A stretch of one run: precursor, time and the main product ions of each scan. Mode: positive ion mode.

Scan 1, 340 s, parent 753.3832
270.2113 (22), 385.1623 (191), 598.4778 (14), 709.3916 (999), 709.4897 (30), 710.0818 (20), 710.3918 (90), 710.4597 (11), 711.1127 (13), 753.3806 (274)

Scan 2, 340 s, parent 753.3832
149.1331 (14), 325.2373 (57), 331.0804 (18), 341.1721 (92), 385.1625 (999), 386.1682 (18), 429.1531 (46), 457.1750 (16), 709.3889 (190), 753.3755 (21)

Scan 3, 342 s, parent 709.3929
365.2354 (6), 372.0992 (12), 450.0948 (6), 584.1042 (7), 674.9064 (7), 707.7410 (7), 709.3897 (999)

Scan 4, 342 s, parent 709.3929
95.0839 (39), 109.1004 (38), 134.9822 (125), 323.1613 (102), 325.2374 (67), 339.1581 (65), 365.2296 (343), 385.1624 (999), 386.1664 (88), 709.3902 (189)

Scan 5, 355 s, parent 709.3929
81.0691 (42), 97.1002 (43), 223.2061 (42), 269.2121 (41), 297.1821 (411), 325.2378 (286), 341.1721 (860), 347.2179 (53), 665.4024 (999), 666.4016 (77)

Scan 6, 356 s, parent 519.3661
43.0532 (469), 52.9397 (223), 57.0685 (582), 81.0710 (999), 97.0996 (737), 145.1211 (477), 207.0992 (153), 241.1454 (579), 313.2708 (608), 516.4265 (96)

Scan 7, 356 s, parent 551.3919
79.0148 (99), 83.0114 (99), 198.0478 (112), 279.2348 (99), 324.1189 (99), 394.2671 (250), 407.2779 (195), 435.3066 (96), 533.3847 (128), 551.3914 (999)

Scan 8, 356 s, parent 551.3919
87.0426 (965), 95.0859 (830), 138.0304 (891), 211.0580 (999), 231.0995 (678), 303.1443 (169), 323.1758 (378), 418.3801 (523), 435.3049 (420), 524.1363 (346)

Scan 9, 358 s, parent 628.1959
223.0639 (337), 266.9994 (72), 281.0522 (171), 297.0831 (103), 341.0189 (149), 355.0710 (999), 356.0707 (62), 371.1027 (751), 429.0897 (212), 445.1208 (118)

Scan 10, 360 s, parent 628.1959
73.0465 (68), 223.0642 (313), 266.9998 (82), 281.0521 (164), 297.0838 (113), 341.0188 (133), 355.0713 (999), 371.1024 (733), 429.0901 (220), 445.1218 (120)

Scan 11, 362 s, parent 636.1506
186.2200 (78), 229.1398 (75), 229.1746 (19), 385.1546 (51), 410.1190 (58), 503.2127 (162), 547.2411 (32), 577.2832 (68), 632.5224 (10), 636.1508 (999)

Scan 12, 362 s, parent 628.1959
45.0147 (71), 73.0464 (969), 147.0647 (144), 207.0316 (444), 223.0635 (413), 266.9991 (999), 267.9984 (112), 281.0515 (598), 341.0178 (381), 355.0692 (318)

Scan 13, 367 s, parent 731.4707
55.0555 (17), 81.0698 (18), 123.1165 (21), 241.2160 (18), 269.2115 (41), 309.2017 (19), 325.2371 (151), 407.2414 (800), 408.2438 (41), 731.4724 (999)

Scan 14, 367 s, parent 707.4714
81.0699 (25), 149.1325 (24), 223.2052 (26), 269.2119 (21), 325.2385 (113), 326.2407 (14), 347.2199 (16), 383.2412 (522), 384.2443 (23), 707.4723 (999)

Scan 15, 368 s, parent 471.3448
85.1004 (9), 159.0914 (346), 159.1521 (9), 160.0754 (201), 161.0788 (21), 177.1019 (364), 177.1700 (9), 178.1043 (10), 453.3845 (27), 471.3444 (999)

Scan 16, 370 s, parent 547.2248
193.0166 (236), 207.0314 (159), 223.0643 (999), 233.1385 (153), 253.0196 (164), 267.0349 (300), 281.0504 (169), 307.1582 (869), 309.0820 (123), 355.0701 (431)

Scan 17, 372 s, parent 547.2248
149.0438 (185), 177.0739 (87), 193.0150 (127), 223.0634 (750), 233.1393 (144), 253.0193 (226), 267.0333 (213), 281.0524 (392), 307.1584 (999), 355.0709 (380)

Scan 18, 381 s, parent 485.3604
148.0482 (391), 148.0706 (67), 165.9918 (39), 186.2214 (262), 186.8374 (85), 187.0263 (107), 267.2454 (47), 303.1414 (669), 303.1902 (39), 485.3672 (999)

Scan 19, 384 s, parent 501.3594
44.0654 (118), 60.0445 (305), 148.0459 (430), 162.0911 (120), 305.1565 (999), 349.8044 (122), 361.7960 (144)

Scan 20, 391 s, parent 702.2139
223.0639 (244), 266.9990 (92), 281.0501 (199), 297.0836 (177), 341.0182 (214), 355.0711 (858), 356.0700 (59), 371.1021 (999), 429.0891 (655), 445.1211 (474)

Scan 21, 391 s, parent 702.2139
73.0465 (999), 147.0646 (372), 207.0316 (259), 223.0628 (309), 266.9991 (763), 281.0515 (681), 324.9874 (74), 341.0184 (636), 342.0204 (76), 355.0697 (705)

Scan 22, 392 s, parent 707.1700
73.0461 (32), 177.1024 (61), 208.0325 (50), 268.9977 (18), 269.9944 (50), 285.0508 (21), 359.2549 (17), 427.2204 (26), 703.5048 (24), 707.1686 (999)

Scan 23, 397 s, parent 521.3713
101.0687 (262), 101.0810 (104), 197.0935 (292), 521.3745 (999)

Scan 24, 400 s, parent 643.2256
285.0428 (6), 351.2553 (9), 507.4093 (8), 541.4308 (8), 590.4786 (6), 626.1171 (6), 643.2260 (999)

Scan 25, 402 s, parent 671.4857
119.0857 (490), 153.0517 (82), 263.1277 (159), 279.1213 (89), 335.2129 (101), 359.2548 (83), 362.2049 (114), 485.3222 (98), 543.3662 (999), 583.4017 (95)

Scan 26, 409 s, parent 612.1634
59.0482 (82), 207.0329 (94), 221.0839 (99), 223.0638 (595), 281.0504 (842), 297.0823 (785), 298.0803 (83), 355.0696 (999), 356.0671 (90), 371.0992 (177)

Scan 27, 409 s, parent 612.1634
45.0329 (53), 73.0461 (270), 147.0647 (82), 162.0537 (57), 207.0327 (294), 223.0635 (148), 267.0001 (183), 281.0517 (999), 282.0557 (40), 355.0720 (212)

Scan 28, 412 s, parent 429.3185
131.0831 (313), 131.1218 (57), 152.8770 (139), 165.0919 (248), 165.1412 (14), 429.3217 (999)

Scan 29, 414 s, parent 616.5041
60.0431 (343), 102.0917 (999), 102.1399 (25), 135.1175 (43), 186.2226 (55), 361.1403 (19), 416.4745 (31), 504.3710 (109), 515.4263 (67), 599.4764 (65)

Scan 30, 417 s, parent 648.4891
80.0176 (192), 223.1305 (177), 335.1139 (190), 518.3873 (257), 519.3993 (714), 559.3973 (537), 560.4012 (913), 630.4811 (513), 631.4848 (205), 648.4885 (999)

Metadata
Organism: Thapsia garganica
Preparation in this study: Tissues snap frozen, stored at -20C, extracted and analysed by LC-MS on an Agilent 6545 Q-TOF.
Dataset: Thapsia Chemical Defense
Accession: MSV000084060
